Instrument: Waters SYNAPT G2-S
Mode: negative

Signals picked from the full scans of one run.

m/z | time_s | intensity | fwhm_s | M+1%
779.503 | 734 | 1.1e3 | 11 | -
848.539 | 734 | 1.1e3 | 10 | 59
798.525 | 734 | 9.1e2 | 10 | -
1086.609 | 734 | 8.9e2 | 9 | 51
791.531 | 734 | 8.6e2 | 11 | 55
353.200 | 734 | 6.4e2 | 12 | -
858.424 | 734 | 6.0e2 | 18 | 64
870.536 | 734 | 6.0e2 | 7 | 74
838.527 | 734 | 5.3e2 | 11 | -
754.502 | 734 | 5.1e2 | 11 | -
554.288 | 734 | 4.6e2 | 10 | -
826.554 | 734 | 4.6e2 | 11 | -
721.254 | 734 | 4.5e2 | 6 | 48
439.272 | 734 | 4.5e2 | 8 | -
771.511 | 734 | 4.3e2 | 8 | -
577.373 | 735 | 1.8e3 | 6 | 34
874.430 | 735 | 1.5e3 | 13 | 67
762.564 | 735 | 9.4e2 | 8 | 57
828.478 | 735 | 8.9e2 | 13 | 66
897.556 | 735 | 7.3e2 | 9 | -
964.590 | 735 | 7.3e2 | 9 | 45
888.436 | 735 | 4.6e2 | 10 | -
299.259 | 736 | 1.6e3 | 5 | -
767.531 | 736 | 7.3e2 | 11 | -
868.496 | 736 | 6.2e2 | 13 | -
795.556 | 736 | 5.4e2 | 5 | -
600.200 | 736 | 5.4e2 | 16 | -
1008.487 | 736 | 5.0e2 | 16 | 66
888.447 | 736 | 4.5e2 | 8 | -
325.275 | 737 | 1.1e3 | 5 | -
815.529 | 738 | 3.3e3 | 8 | 49
915.454 | 738 | 9.6e2 | 9 | -
788.524 | 738 | 8.5e2 | 5 | -
1002.478 | 738 | 6.2e2 | 10 | -
808.486 | 738 | 4.4e2 | 9 | 64
966.428 | 740 | 5.7e2 | 8 | -
137.892 | 740 | 4.9e2 | 6 | -
369.174 | 741 | 2.8e3 | 4 | 28
303.231 | 741 | 4.8e2 | 4 | -
916.456 | 742 | 9.6e2 | 9 | -
327.235 | 742 | 6.1e2 | 7 | -
295.265 | 744 | 1.9e3 | 5 | 17
867.461 | 745 | 4.5e2 | 7 | -
132.901 | 745 | 4.4e2 | 11 | -
767.530 | 748 | 6.3e2 | 14 | -
1027.508 | 753 | 7.1e2 | 7 | -
713.490 | 755 | 5.5e2 | 11 | -
341.269 | 757 | 1.5e3 | 5 | -
582.508 | 757 | 1.4e3 | 13 | -
660.423 | 759 | 5.9e2 | 14 | -
1028.502 | 759 | 5.9e2 | 28 | -
574.471 | 759 | 4.2e2 | 8 | 42
489.277 | 760 | 1.0e3 | 8 | -
187.098 | 760 | 4.0e2 | 12 | -
1000.482 | 762 | 3.7e3 | 34 | 60
100.934 | 762 | 2.5e3 | 68 | -
572.480 | 762 | 1.8e3 | 10 | 31
282.029 | 762 | 4.1e2 | 11 | -
160.936 | 764 | 3.0e3 | 6 | 14
381.194 | 764 | 2.2e3 | 4 | -
465.303 | 764 | 2.1e3 | 13 | 25
621.332 | 764 | 1.9e3 | 5 | 41
500.277 | 764 | 1.5e3 | 5 | 25
194.906 | 764 | 1.4e3 | 6 | -
1027.500 | 764 | 1.4e3 | 34 | -
266.151 | 764 | 1.2e3 | 14 | -
764.511 | 764 | 1.0e3 | 6 | 54
294.182 | 764 | 8.3e2 | 6 | -
583.513 | 764 | 8.0e2 | 4 | -
337.206 | 764 | 7.0e2 | 6 | -
159.939 | 764 | 6.7e2 | 7 | -
536.502 | 764 | 6.1e2 | 12 | -
277.122 | 764 | 5.6e2 | 4 | -
353.199 | 764 | 5.4e2 | 7 | -
834.529 | 764 | 5.4e2 | 5 | -
952.590 | 764 | 5.0e2 | 15 | 44
323.190 | 764 | 4.8e2 | 5 | -
263.132 | 764 | 4.3e2 | 7 | -
321.210 | 764 | 4.1e2 | 14 | -
99.926 | 765 | 4.4e3 | 6 | -
409.310 | 765 | 4.4e3 | 4 | 33
712.489 | 765 | 2.9e3 | 6 | 55
409.204 | 765 | 2.5e3 | 4 | 29
421.226 | 765 | 2.2e3 | 7 | 29
118.927 | 765 | 1.7e3 | 5 | -
114.934 | 765 | 1.6e3 | 6 | -
341.269 | 765 | 1.6e3 | 5 | 33
524.277 | 765 | 1.5e3 | 7 | 36
327.233 | 765 | 1.0e3 | 5 | 16
868.526 | 765 | 9.8e2 | 4 | 37
351.251 | 765 | 9.7e2 | 5 | -
894.547 | 765 | 8.7e2 | 5 | -
595.317 | 765 | 8.5e2 | 5 | 48
922.543 | 765 | 7.7e2 | 44 | -
925.562 | 765 | 7.4e2 | 5 | -
774.505 | 765 | 7.1e2 | 5 | -
327.288 | 765 | 6.5e2 | 4 | -
909.565 | 765 | 6.4e2 | 6 | -
295.158 | 765 | 6.3e2 | 6 | -
381.230 | 765 | 6.1e2 | 5 | -
